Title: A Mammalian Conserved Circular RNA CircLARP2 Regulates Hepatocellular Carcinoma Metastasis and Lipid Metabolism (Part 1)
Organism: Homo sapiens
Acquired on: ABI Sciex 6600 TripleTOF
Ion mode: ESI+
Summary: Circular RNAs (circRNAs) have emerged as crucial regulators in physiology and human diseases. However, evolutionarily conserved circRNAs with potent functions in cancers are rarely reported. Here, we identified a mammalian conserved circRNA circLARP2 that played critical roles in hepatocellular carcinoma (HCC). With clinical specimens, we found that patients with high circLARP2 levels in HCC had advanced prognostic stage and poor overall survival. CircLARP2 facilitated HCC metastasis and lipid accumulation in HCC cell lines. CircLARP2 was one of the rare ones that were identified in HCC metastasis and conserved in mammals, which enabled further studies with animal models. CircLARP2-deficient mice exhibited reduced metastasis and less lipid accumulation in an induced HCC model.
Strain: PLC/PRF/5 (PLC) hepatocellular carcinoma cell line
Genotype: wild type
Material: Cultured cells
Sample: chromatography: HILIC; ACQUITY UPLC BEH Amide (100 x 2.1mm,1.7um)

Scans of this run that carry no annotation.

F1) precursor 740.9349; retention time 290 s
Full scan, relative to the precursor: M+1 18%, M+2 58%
136.938 32
193.996 501
234.922 102
291.061 11
291.106 11
291.977 774
293.976 11
294.965 11
295.945 21
295.967 11
332.909 71
334.892 11
347.946 11
348.788 21
349.038 697
389.950 957
391.961 11
393.211 11
393.922 11
430.853 11
447.006 999
451.268 11
452.376 11
484.931 11
484.955 11
487.934 67
545.002 119
585.892 11
585.919 21
642.952 32

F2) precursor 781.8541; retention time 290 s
136.933 14
193.991 87
234.913 99
291.972 258
332.894 320
349.022 14
388.741 14
389.955 999
430.871 49
447.018 21
487.937 320
528.813 14
528.836 34
528.862 65
585.909 162

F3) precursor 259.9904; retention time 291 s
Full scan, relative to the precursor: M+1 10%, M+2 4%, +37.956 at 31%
40.964 999

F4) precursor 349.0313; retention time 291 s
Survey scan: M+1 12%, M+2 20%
193.994 999

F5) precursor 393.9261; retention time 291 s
40.960 214
94.930 43
136.941 65
138.938 65
140.939 43
184.979 43
189.902 65
193.994 309
194.996 22
195.994 691
196.995 22
197.986 227
257.984 22
295.950 999

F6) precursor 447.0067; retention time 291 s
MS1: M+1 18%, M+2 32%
193.998 999

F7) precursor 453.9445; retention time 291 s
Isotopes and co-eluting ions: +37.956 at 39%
136.941 31
257.995 893
295.950 999

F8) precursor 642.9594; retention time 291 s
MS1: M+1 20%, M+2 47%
136.944 27
193.998 999
234.926 60
291.980 401
295.960 11
297.940 11
332.886 11
347.967 11
349.035 467
389.961 86
447.006 107

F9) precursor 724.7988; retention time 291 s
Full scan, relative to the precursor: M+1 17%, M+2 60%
136.938 43
234.917 353
332.894 999
430.871 129
528.855 50

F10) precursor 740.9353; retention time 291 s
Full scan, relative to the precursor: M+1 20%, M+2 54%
136.936 23
193.998 427
234.913 59
291.972 696
332.886 109
347.946 15
349.030 793
389.955 999
430.859 23
447.009 941
487.937 52
544.976 110
585.892 15
642.949 15
642.977 31
680.924 15

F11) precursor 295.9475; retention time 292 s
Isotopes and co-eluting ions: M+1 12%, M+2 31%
40.960 679
78.933 271
91.050 136
91.059 271
95.047 136
107.050 136
119.052 136
122.922 136
136.072 136
143.906 271
149.937 407
150.937 407
160.877 271
178.887 136
189.904 999
196.006 271
197.994 136

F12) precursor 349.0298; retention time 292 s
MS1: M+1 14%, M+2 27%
94.932 60
152.941 60
194.002 999

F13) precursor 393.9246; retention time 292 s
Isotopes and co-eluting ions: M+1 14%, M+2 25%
40.962 128
94.933 20
96.927 59
136.941 39
138.933 78
138.943 98
140.938 39
149.932 20
176.867 20
178.871 20
184.985 20
189.900 78
189.920 39
193.992 178
194.018 39
194.988 20
195.008 20
195.998 848
196.993 20
198.002 257
257.991 20
295.032 39
295.945 999

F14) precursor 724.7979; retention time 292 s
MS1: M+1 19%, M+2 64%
136.943 33
234.915 295
332.894 999
430.868 129
528.833 38

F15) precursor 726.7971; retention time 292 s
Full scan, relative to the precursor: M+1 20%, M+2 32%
136.939 100
138.941 34
176.876 40
234.917 661
236.914 274
332.889 999
333.900 18
334.894 948
372.832 51
430.871 142
432.871 219
470.791 30
470.819 24
528.823 27
528.852 48
530.835 102

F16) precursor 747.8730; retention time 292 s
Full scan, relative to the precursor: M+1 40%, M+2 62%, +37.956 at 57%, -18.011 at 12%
136.938 13
234.915 16
257.995 47
295.943 204
332.889 34
355.966 16
393.922 431
453.929 24
453.992 13
491.903 999
589.882 243

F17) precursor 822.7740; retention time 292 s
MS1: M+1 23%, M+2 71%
136.936 20
234.915 195
332.894 999
430.874 349
491.884 12
491.912 12
528.842 446
626.856 27

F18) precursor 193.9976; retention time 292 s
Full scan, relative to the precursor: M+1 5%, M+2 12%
100.019 999

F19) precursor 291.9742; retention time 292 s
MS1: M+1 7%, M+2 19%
94.925 43
136.934 64
194.000 999

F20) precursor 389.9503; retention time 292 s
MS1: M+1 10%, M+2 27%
136.939 63
193.996 999

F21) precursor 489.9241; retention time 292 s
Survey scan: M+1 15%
40.962 12
136.934 171
138.935 95
176.882 32
193.998 999
194.996 18
195.012 18
195.129 12
195.996 753
234.917 30
236.905 30
291.977 36
293.976 36

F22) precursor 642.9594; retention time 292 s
136.943 44
193.996 999
234.915 56
291.972 447
332.909 11
347.954 11
347.970 11
349.035 460
389.944 70
447.003 66

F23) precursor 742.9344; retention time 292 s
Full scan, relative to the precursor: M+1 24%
136.947 37
176.875 37
193.998 863
196.000 197
196.012 55
234.911 74
236.907 55
291.982 573
292.977 55
293.969 350
332.881 55
332.894 116
332.909 37
334.876 74
334.899 115
334.920 37
349.043 553
350.033 55
351.028 436
389.950 630
390.949 37
391.950 641
447.006 704
447.999 37
448.032 55
449.005 999
486.935 37
487.906 37
487.937 55
489.907 74
489.922 92
489.963 37
544.986 74
546.966 170
547.028 55
644.985 37

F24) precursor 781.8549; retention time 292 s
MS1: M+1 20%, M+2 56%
136.944 29
176.871 12
193.998 140
234.915 77
291.979 260
332.894 256
388.716 12
388.760 12
389.947 999
430.868 41
430.894 23
431.043 12
446.997 12
487.928 297
528.836 43
528.868 18
585.902 166
683.876 12

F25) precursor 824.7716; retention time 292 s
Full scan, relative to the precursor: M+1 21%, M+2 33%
136.936 38
138.943 29
176.875 19
234.917 275
236.903 170
331.856 29
332.894 999
333.889 38
333.907 29
334.886 736
372.821 48
372.843 38
430.865 277
431.866 19
431.886 19
432.862 301
470.767 19
470.797 48
528.846 362
529.822 19
529.838 19
529.861 19
530.848 564
568.750 19
568.774 19
568.824 19
626.786 19
626.814 38
626.853 19
628.814 80
666.768 19
723.829 19

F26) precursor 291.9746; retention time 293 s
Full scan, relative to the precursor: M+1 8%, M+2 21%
136.941 51
193.998 999
194.034 25
195.212 25

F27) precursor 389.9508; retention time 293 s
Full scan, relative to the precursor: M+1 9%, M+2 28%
136.939 65
193.998 999

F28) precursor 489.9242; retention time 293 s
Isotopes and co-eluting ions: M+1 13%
94.929 19
136.939 183
138.935 106
176.875 38
194.000 999
195.002 30
195.998 491
234.926 19
236.912 31
291.972 42
291.994 19
293.978 38

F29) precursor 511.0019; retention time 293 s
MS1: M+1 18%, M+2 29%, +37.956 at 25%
136.946 19
193.998 239
196.004 19
257.991 999
295.950 396

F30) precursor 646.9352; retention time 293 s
136.941 26
176.873 26
193.998 109
195.994 77
234.911 26
234.930 17
291.960 17
291.970 17
293.961 17
293.978 48
295.035 17
295.948 999
332.894 17
349.032 35
349.051 26
351.030 89
351.057 17
353.021 26
372.826 26
393.919 123
393.967 17
450.943 42
450.982 200
470.825 17
548.953 26

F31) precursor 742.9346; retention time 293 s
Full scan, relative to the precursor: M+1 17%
176.865 46
193.998 764
195.012 46
195.994 201
234.909 70
234.935 46
236.920 93
291.977 625
292.967 46
292.982 46
293.974 343
332.894 157
334.881 93
334.902 70
349.024 555
350.020 46
351.033 540
389.952 662
390.930 46
391.945 818
447.009 572
447.996 46
449.005 999
486.932 46
487.915 46
489.922 93
489.951 46
544.979 70
545.002 70
545.997 46
546.943 46
546.976 183
547.008 115
547.035 46
642.981 46
644.964 46

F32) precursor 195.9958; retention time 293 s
40.964 999

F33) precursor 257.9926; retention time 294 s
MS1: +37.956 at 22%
94.926 999

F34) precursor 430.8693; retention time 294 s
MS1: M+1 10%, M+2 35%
136.939 999
234.920 42

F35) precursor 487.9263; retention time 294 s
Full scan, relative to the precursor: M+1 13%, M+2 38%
136.939 134
193.998 999
234.917 27
291.975 31

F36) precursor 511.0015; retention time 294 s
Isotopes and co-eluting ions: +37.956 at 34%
136.938 21
194.006 213
234.917 10
257.183 10
257.995 999
260.997 10
295.952 591

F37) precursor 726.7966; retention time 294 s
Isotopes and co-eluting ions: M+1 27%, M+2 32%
136.934 57
138.940 41
176.880 38
193.994 18
196.004 12
234.920 518
235.914 18
235.922 12
236.916 271
291.982 12
293.976 12
295.952 12
331.877 12
332.891 999
333.848 18
333.887 32
333.905 18
334.889 966
351.036 12
372.843 74
373.975 12
393.931 18
430.868 123
431.878 12
432.865 172
433.009 12
470.816 54
528.839 45
530.854 115

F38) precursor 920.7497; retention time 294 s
136.933 28
234.911 72
236.916 14
332.891 446
334.874 14
430.877 238
470.798 14
527.196 14
527.215 14
528.852 999
624.877 14
626.821 345
705.983 14
724.809 21
724.832 14
763.080 14

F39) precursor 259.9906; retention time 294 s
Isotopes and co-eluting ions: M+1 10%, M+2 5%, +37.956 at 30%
40.837 25
40.961 999
84.042 25

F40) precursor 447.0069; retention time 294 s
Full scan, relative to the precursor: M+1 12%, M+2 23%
136.941 11
194.000 999
291.958 11
